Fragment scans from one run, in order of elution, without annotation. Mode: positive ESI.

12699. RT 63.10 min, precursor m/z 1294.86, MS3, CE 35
453.528 30
508.040 81
552.493 19
610.199 24
653.712 34
665.685 49
671.092 61
689.698 65
725.660 90
799.336 27
820.624 62
838.849 59
846.639 31
882.254 89
951.698 27
969.889 88
1021.865 58
1145.289 80
1175.265 41
1277.090 100

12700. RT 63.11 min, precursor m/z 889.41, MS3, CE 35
296.408 7
298.228 9
374.342 13
457.330 17
509.477 9
583.358 45
608.444 13
654.724 13
682.604 17
721.459 10
733.192 11
742.101 100
774.736 7
783.528 6
790.431 25
796.404 8
831.080 47
840.112 46
870.462 26
871.692 10
875.727 6
880.548 13

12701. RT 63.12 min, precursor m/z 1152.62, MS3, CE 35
449.220 22
455.251 53
567.905 26
583.548 17
637.116 17
683.615 30
685.580 14
763.156 23
811.584 16
827.426 60
908.353 35
922.531 27
924.295 26
942.416 30
1023.648 25
1024.721 38
1039.935 29
1041.592 56
1055.533 16
1108.483 29
1117.085 34
1134.828 100

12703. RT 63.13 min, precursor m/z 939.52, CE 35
395.377 5
455.342 5
496.398 12
583.434 35
624.514 6
682.553 11
707.471 5
725.523 21
741.969 21
742.666 5
791.551 8
831.144 12
838.435 11
839.889 17
865.941 6
870.655 6
880.611 29
889.651 100
908.517 37
916.183 6
921.367 28
925.744 5

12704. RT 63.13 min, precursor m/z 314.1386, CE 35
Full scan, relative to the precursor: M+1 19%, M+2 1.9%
120.100 2
166.007 18
167.060 7
268.090 76
269.059 100
296.047 44
297.088 49

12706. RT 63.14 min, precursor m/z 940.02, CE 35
496.459 9
583.436 26
606.516 5
624.420 5
682.491 8
707.542 6
725.525 10
741.904 12
742.593 12
781.712 4
791.729 7
831.467 6
838.543 8
839.982 22
866.115 5
875.151 7
880.732 27
889.791 100
908.499 25
909.492 16
921.514 11
922.240 5

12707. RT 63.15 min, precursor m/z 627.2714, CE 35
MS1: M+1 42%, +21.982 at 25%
410.270 22
425.773 16
464.368 17
490.771 25
496.360 19
531.480 18
549.435 20
560.246 21
576.621 21
577.620 35
578.254 51
583.036 24
583.820 76
587.950 31
593.532 40
607.010 25
607.683 16
608.700 53
609.715 100
611.240 22
617.672 20
618.538 31

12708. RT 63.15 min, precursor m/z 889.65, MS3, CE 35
342.285 8
455.390 7
527.348 14
566.607 10
570.515 8
608.192 12
674.579 11
682.507 8
732.996 27
742.071 100
822.520 13
831.147 16
831.826 8
835.910 7
840.019 55
853.586 11
866.440 9
868.302 6
870.531 29
871.476 17
872.130 21
884.006 9

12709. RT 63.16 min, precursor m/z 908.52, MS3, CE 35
453.015 28
455.474 48
582.942 27
583.623 70
614.189 25
637.614 27
639.504 22
667.386 26
669.447 20
679.632 26
682.475 32
694.453 50
739.396 16
746.905 34
763.562 32
764.664 19
780.479 40
791.314 35
809.610 92
880.511 100
890.416 82
891.649 30

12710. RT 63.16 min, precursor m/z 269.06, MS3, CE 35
119.954 100
121.049 76
147.971 2
149.021 1
223.985 2
251.085 9

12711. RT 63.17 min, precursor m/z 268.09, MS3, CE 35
119.936 100
148.007 1
250.090 7

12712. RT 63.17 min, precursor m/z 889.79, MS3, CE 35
506.440 8
583.418 11
608.642 5
626.564 7
682.630 8
691.347 6
702.203 7
732.836 14
742.102 100
781.644 6
782.830 8
790.734 10
823.115 9
831.025 35
839.874 31
840.742 16
852.586 6
864.745 5
866.658 17
870.571 14
871.925 6
872.575 29

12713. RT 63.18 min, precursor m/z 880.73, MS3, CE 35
302.454 25
583.865 14
590.737 32
591.548 23
611.243 16
627.706 17
637.289 25
682.680 19
683.675 22
719.156 33
721.542 25
737.433 22
791.443 15
813.694 18
822.506 25
823.314 17
823.920 22
831.322 95
834.934 27
849.751 43
862.858 100
866.965 83

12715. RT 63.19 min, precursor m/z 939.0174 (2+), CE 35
496.345 11
583.406 33
725.428 13
742.143 17
791.650 13
830.937 13
838.585 13
840.042 38
880.743 33
889.491 100
890.134 31
908.450 47
921.643 23
969.599 21
1039.562 18
1152.608 28
1253.665 11
1294.627 35
1381.719 20
1464.724 13
1482.761 39
1483.786 12

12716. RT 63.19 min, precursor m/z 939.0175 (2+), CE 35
583.436 37
682.568 9
707.584 10
725.551 18
741.969 22
831.005 10
838.461 15
840.004 24
880.538 26
889.409 100
908.701 60
921.464 38
969.487 30
1039.690 26
1152.678 43
1195.609 12
1253.694 12
1294.738 44
1381.701 35
1422.736 9
1464.727 14
1482.795 56

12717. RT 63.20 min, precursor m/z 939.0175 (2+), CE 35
583.399 26
682.497 14
725.494 16
742.244 28
839.840 16
840.547 14
880.860 27
889.692 100
908.557 34
909.571 13
921.693 26
969.537 21
1039.584 11
1152.641 26
1153.632 15
1195.672 11
1294.720 30
1295.808 15
1381.648 20
1382.806 17
1482.862 21
1483.759 18

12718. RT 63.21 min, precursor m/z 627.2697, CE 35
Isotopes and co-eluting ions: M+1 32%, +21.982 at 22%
302.353 44
314.064 14
451.246 47
496.421 30
560.981 21
566.445 20
577.244 100
578.129 45
583.398 56
584.345 89
588.041 30
588.904 20
593.733 86
596.990 18
599.676 72
601.524 38
607.730 19
608.533 79
609.634 31
610.380 73
611.784 21
618.789 54

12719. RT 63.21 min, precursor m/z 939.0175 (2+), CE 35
583.392 18
584.437 12
725.446 10
742.559 22
792.368 12
832.149 12
840.700 20
881.648 24
890.371 100
908.455 17
909.498 22
922.739 10
1040.633 10
1153.644 17
1154.606 15
1295.718 17
1296.718 19
1382.619 19
1383.656 13
1483.787 21
1484.831 28
1583.812 10

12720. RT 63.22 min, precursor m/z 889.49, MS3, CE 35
307.214 6
391.402 7
397.338 13
583.591 19
608.425 8
626.421 9
627.260 6
704.616 8
720.179 11
733.124 15
742.022 100
766.157 12
768.431 10
791.803 18
816.723 10
831.074 37
834.212 9
839.890 20
852.741 9
870.864 9
871.984 37
875.513 9

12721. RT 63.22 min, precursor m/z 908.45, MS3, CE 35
314.272 9
375.318 13
427.373 15
441.416 10
455.375 32
486.236 10
522.201 26
537.339 12
552.298 23
583.453 47
620.616 17
639.514 16
680.479 8
752.753 15
763.428 41
780.400 13
797.298 43
809.560 98
873.504 19
880.614 94
891.409 43
892.785 100

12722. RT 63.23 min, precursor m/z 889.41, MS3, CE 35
267.849 9
307.184 8
314.095 25
397.317 8
427.255 6
472.515 15
537.617 6
583.431 25
653.465 9
682.539 7
727.563 6
733.245 7
739.139 7
741.955 54
770.987 12
815.392 10
831.097 76
832.833 16
839.833 100
857.284 9
867.555 16
872.155 16

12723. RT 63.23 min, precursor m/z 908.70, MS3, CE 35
263.391 21
342.219 6
419.264 8
427.332 6
455.433 29
486.583 13
522.136 5
538.412 6
565.627 9
577.628 6
583.444 100
672.722 25
752.638 11
763.477 13
791.579 7
809.635 52
811.159 8
863.028 15
873.615 6
880.525 91
890.655 74
891.652 42

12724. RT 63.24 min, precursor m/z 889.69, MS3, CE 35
262.139 6
379.218 16
525.600 19
566.237 6
583.307 17
591.468 6
682.438 14
732.638 9
733.592 20
741.924 100
753.391 6
781.570 11
783.076 8
822.941 11
831.037 52
835.161 6
840.204 46
852.452 11
866.519 34
870.079 15
872.333 74
875.107 10

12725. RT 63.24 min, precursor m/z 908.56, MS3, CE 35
427.254 10
453.197 10
455.365 12
566.320 8
567.245 8
583.486 46
632.850 9
637.373 8
666.558 7
667.337 21
682.360 15
746.490 10
752.425 8
760.672 7
763.447 14
791.484 9
797.798 8
809.504 27
859.213 8
880.639 100
890.773 54
891.682 22

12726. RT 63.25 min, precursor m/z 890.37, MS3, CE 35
527.287 9
583.375 7
600.349 10
609.878 5
626.544 8
668.404 13
717.534 7
725.114 15
733.324 6
742.311 100
743.199 6
791.051 6
791.784 7
817.174 9
831.297 46
832.067 24
840.628 46
864.461 6
871.399 5
872.484 33
873.266 16
876.044 5

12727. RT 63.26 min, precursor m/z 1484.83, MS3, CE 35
449.499 29
538.469 13
666.506 84
684.182 22
685.485 38
709.367 81
785.529 90
794.085 30
829.304 11
914.929 99
993.818 46
1001.898 71
1009.388 17
1245.906 21
1251.734 21
1273.132 53
1383.991 12
1440.044 100
1441.091 98
1448.681 40
1450.021 22
1466.016 43

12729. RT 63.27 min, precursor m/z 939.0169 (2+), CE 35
583.442 27
707.522 10
725.466 14
742.223 24
839.757 14
840.630 18
880.883 38
889.727 100
908.479 41
909.570 12
921.786 30
969.504 23
1039.489 12
1152.640 20
1153.551 19
1195.748 11
1294.657 25
1295.800 14
1381.700 14
1382.764 17
1482.534 19
1483.733 27

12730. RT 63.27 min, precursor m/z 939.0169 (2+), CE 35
583.445 19
584.437 10
742.852 23
840.755 20
881.362 22
890.244 100
908.540 20
909.466 21
922.278 29
969.573 10
970.609 13
1153.674 24
1154.638 14
1254.765 12
1294.803 11
1295.765 16
1296.702 13
1382.697 17
1383.672 11
1483.747 25
1484.765 21
1878.261 12

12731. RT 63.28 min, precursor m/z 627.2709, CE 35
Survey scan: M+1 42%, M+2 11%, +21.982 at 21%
455.277 10
485.385 9
489.847 11
504.470 13
546.387 18
555.705 15
560.571 24
568.411 16
570.123 29
571.148 8
577.725 63
578.436 35
583.603 100
584.633 18
587.598 9
593.667 21
606.698 21
608.450 31
609.539 53
611.700 47
613.606 14
614.704 15

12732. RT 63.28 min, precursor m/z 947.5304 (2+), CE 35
575.608 21
663.683 13
777.596 44
849.652 21
905.092 47
914.866 16
925.547 43
926.286 100
1002.878 15
1026.926 39
1038.597 15
1072.670 30
1088.271 29
1236.768 14
1370.550 18
1393.938 18
1798.781 13
1805.798 28
1863.895 79
1870.551 85
1876.583 19
1891.773 45

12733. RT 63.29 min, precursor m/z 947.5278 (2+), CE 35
587.941 37
649.984 49
789.915 36
792.193 36
809.415 50
817.460 86
838.237 33
885.988 32
907.315 35
908.318 32
925.767 49
929.032 91
985.862 35
1039.467 100
1090.068 62
1146.182 40
1148.165 45
1813.864 84
1857.405 31
1862.085 55
1865.958 45
1874.414 30

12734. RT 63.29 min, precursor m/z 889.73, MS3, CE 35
295.725 11
309.708 8
570.336 8
576.942 7
583.373 18
585.537 7
605.522 11
608.568 12
626.346 31
724.914 6
739.608 9
742.072 64
781.527 15
830.934 40
839.221 5
840.111 100
843.116 8
866.640 19
870.592 38
871.536 39
872.225 12
878.630 5

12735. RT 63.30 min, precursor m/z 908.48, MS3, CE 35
436.160 6
437.186 5
455.488 10
524.331 6
550.808 12
566.403 14
583.394 89
606.324 12
667.506 12
682.526 13
694.303 9
763.459 13
780.612 18
791.470 27
797.612 30
808.795 6
809.545 32
811.818 8
823.197 6
880.678 100
890.724 21
891.677 27

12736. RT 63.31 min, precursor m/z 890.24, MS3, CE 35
397.373 20
456.511 16
583.159 66
609.403 26
626.116 17
667.765 19
682.471 13
739.843 13
766.996 22
814.019 13
823.037 45
825.468 45
827.001 23
832.153 100
840.421 23
867.426 19
868.126 15
870.653 29
871.646 30
873.004 22
875.975 31
881.241 13

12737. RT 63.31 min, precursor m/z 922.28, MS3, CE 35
522.251 7
583.619 31
663.683 8
682.482 7
714.619 15
716.581 12
726.825 20
742.008 8
764.665 11
768.466 7
781.499 16
803.529 30
806.776 19
815.134 49
849.534 7
863.023 15
863.670 55
872.342 93
873.333 36
899.928 14
908.294 100
909.032 7

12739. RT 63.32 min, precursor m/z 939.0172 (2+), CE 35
583.416 25
584.424 21
742.634 36
839.869 16
840.987 32
881.428 42
889.921 58
890.644 100
908.507 23
909.670 28
922.298 37
970.556 17
971.584 16
1153.607 27
1154.618 19
1295.656 18
1296.670 29
1383.771 24
1465.766 13
1483.915 42
1484.894 34
1770.985 29

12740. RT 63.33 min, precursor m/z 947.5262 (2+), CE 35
484.290 16
638.837 15
835.478 27
848.623 27
883.602 67
909.162 20
920.331 23
922.896 92
926.285 17
929.636 26
985.158 26
1006.100 17
1030.931 46
1054.101 20
1097.625 20
1284.466 43
1826.464 44
1837.418 16
1840.547 22
1848.626 98
1866.556 100
1878.596 20

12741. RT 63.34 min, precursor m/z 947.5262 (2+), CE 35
633.254 10
750.011 13
804.667 32
896.700 18
925.022 23
929.840 42
938.887 11
977.135 22
998.925 17
1013.037 21
1127.262 62
1311.955 13
1314.242 13
1826.421 14
1827.353 21
1833.148 100
1836.898 10
1843.782 26
1872.511 55
1874.177 28
1877.337 23
1878.741 9

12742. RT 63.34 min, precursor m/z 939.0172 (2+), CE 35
583.400 20
726.512 20
743.140 36
841.037 52
881.820 53
890.330 76
890.937 100
908.540 36
909.592 41
910.621 26
922.669 62
970.713 24
971.558 27
1041.642 22
1153.666 31
1154.609 22
1295.831 19
1296.634 31
1297.733 25
1383.754 25
1483.771 20
1484.796 40

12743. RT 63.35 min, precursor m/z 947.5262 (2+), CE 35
821.988 22
881.081 33
917.962 23
922.244 49
925.342 12
929.018 19
1013.422 36
1018.379 72
1024.979 46
1072.395 53
1073.235 14
1079.077 18
1128.175 23
1249.060 32
1808.181 16
1839.161 20
1841.699 13
1874.444 40
1877.432 56
1887.624 16
1888.962 100
1892.639 12

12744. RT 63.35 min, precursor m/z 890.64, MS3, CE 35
296.226 15
584.866 7
627.711 13
711.957 16
720.511 24
725.077 23
742.363 64
743.334 70
770.372 17
772.518 14
792.058 29
812.310 35
832.133 54
840.911 100
842.615 7
852.294 16
864.127 20
867.528 23
871.496 36
873.164 26
875.878 15
881.582 36

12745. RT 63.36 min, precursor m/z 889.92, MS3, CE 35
397.404 18
509.056 17
583.431 13
590.391 12
618.678 25
626.157 20
627.425 45
653.751 16
661.094 19
742.323 100
743.088 13
772.777 10
809.381 30
818.471 15
820.736 16
831.211 26
839.952 60
852.681 33
853.321 21
870.566 16
871.923 71
872.818 35

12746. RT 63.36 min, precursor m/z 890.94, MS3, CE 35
525.620 9
583.303 10
587.357 12
684.817 13
720.188 26
734.005 11
738.664 13
742.975 100
743.607 7
771.457 13
782.640 11
787.514 12
817.507 10
818.814 11
825.221 32
827.259 20
832.412 27
841.633 56
855.595 7
863.468 20
876.752 17
881.608 22

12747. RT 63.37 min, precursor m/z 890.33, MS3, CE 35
268.042 13
310.454 50
397.599 16
455.246 33
456.404 10
531.810 9
583.613 11
608.494 23
617.203 26
667.861 72
676.182 34
711.531 38
740.875 51
743.054 100
745.640 14
773.623 44
777.506 14
826.282 17
832.184 82
859.589 48
871.645 32
872.951 15

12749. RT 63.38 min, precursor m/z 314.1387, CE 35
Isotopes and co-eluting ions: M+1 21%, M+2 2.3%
119.969 2
166.037 15
268.148 100
296.038 49

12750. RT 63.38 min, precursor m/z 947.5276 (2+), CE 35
866.804 25
912.148 34
912.914 28
926.406 69
927.669 70
929.148 100
999.777 56
1027.107 43
1102.518 55
1141.410 30
1161.756 38
1170.859 48
1179.964 62
1285.134 33
1348.624 37
1845.002 55
1848.371 25
1851.005 50
1852.984 95
1858.884 41
1893.160 29
1894.652 25

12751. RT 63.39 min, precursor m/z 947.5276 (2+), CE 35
620.827 15
741.602 24
909.136 27
923.624 12
925.921 28
933.955 15
938.353 17
1036.358 35
1051.706 29
1063.725 16
1074.049 25
1112.687 24
1155.736 21
1724.318 13
1755.010 28
1800.575 39
1842.093 14
1857.210 29
1867.803 19
1873.106 62
1882.651 100
1893.452 55

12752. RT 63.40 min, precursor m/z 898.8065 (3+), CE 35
810.532 20
835.465 13
869.439 7
874.639 7
881.133 22
960.193 12
984.797 8
994.000 10
1006.408 10
1008.906 43
1011.958 14
1037.514 9
1063.644 7
1113.155 13
1115.466 9
1938.821 20
1971.876 25
1981.593 16
1988.009 100
1990.230 30
1994.481 8
1996.391 42

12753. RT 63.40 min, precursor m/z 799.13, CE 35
389.884 43
405.869 100
643.303 56
692.022 55
745.316 83
746.639 67
755.279 41
758.561 52
760.451 55
765.764 47
769.720 43
771.620 49
775.301 52
777.881 78
778.985 60
780.101 100
781.477 91
782.965 46
783.657 42
784.916 60
786.584 44
788.428 100

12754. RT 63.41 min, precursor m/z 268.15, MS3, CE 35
119.967 100
222.260 1
250.038 6

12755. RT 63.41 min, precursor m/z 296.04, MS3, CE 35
105.050 1
163.983 2
166.103 1
204.070 1
250.188 17
250.946 1
268.074 100
278.139 5

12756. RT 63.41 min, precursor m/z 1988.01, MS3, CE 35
1827.793 8
1840.785 8
1885.149 18
1895.773 13
1901.155 16
1902.491 10
1915.878 10
1922.063 95
1925.510 56
1933.264 7
1940.017 30
1945.276 16
1949.847 45
1956.007 36
1957.315 7
1958.073 10
1960.454 50
1968.664 8
1975.847 8
1979.077 9
1983.363 35
1985.750 100

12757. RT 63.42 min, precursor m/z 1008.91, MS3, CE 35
447.375 38
448.355 16
597.179 21
627.782 13
804.376 73
810.510 25
811.910 16
833.484 12
839.332 12
851.109 20
873.946 22
895.923 100
923.704 8
926.119 18
937.973 36
956.110 40
968.938 73
970.770 23
973.548 88
984.343 10
985.494 15
986.350 82

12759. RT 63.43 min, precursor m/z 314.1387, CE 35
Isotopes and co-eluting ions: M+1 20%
120.076 2
166.016 14
268.068 100
296.010 54

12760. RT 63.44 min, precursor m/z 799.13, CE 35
406.092 48
550.310 24
639.274 21
643.744 31
709.898 31
739.521 31
743.092 27
745.430 26
752.650 25
765.529 33
766.995 28
768.891 43
771.074 38
771.796 35
777.218 34
779.204 33
783.394 52
784.811 100
785.978 46
786.682 37
788.191 79
789.102 26

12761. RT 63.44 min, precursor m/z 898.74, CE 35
763.201 56
793.510 31
803.438 37
810.563 81
811.540 44
814.764 31
818.425 43
820.914 41
821.668 61
826.367 41
833.900 44
837.144 31
855.228 46
861.881 34
862.854 31
864.941 100
866.864 38
868.358 35
869.652 35
881.078 94
883.038 57
884.104 55

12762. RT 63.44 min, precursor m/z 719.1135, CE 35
405.925 11
550.412 9
660.074 8
667.539 6
692.905 6
694.391 8
695.496 7
698.577 13
705.190 23
707.383 100
708.167 10
709.258 57

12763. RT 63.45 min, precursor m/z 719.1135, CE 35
406.020 20
659.480 7
682.102 6
685.872 6
691.311 6
693.788 6
696.243 9
702.856 10
705.659 17
706.712 18
707.461 71
708.544 15
709.360 100

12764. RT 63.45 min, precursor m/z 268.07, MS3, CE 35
120.058 100
148.148 1
208.216 1
250.176 3

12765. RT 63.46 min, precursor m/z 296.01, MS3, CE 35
146.061 1
166.150 2
222.149 2
250.186 19
268.074 100
277.634 1
278.235 6

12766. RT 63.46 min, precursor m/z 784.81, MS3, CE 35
271.155 65
340.341 100
384.142 29
756.616 23

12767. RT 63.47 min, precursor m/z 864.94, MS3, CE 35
339.259 13
509.457 96
615.860 100
769.470 60
820.383 11
837.563 59

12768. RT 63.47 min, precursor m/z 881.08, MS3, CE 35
651.547 8
684.759 100
707.457 7
736.581 7
739.329 40
764.313 11
812.708 6
862.832 9
865.598 56

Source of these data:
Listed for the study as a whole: food metagenome, blank sample
Instrument: LTQ-FT (Thermo Fisher Scientific)
Sample: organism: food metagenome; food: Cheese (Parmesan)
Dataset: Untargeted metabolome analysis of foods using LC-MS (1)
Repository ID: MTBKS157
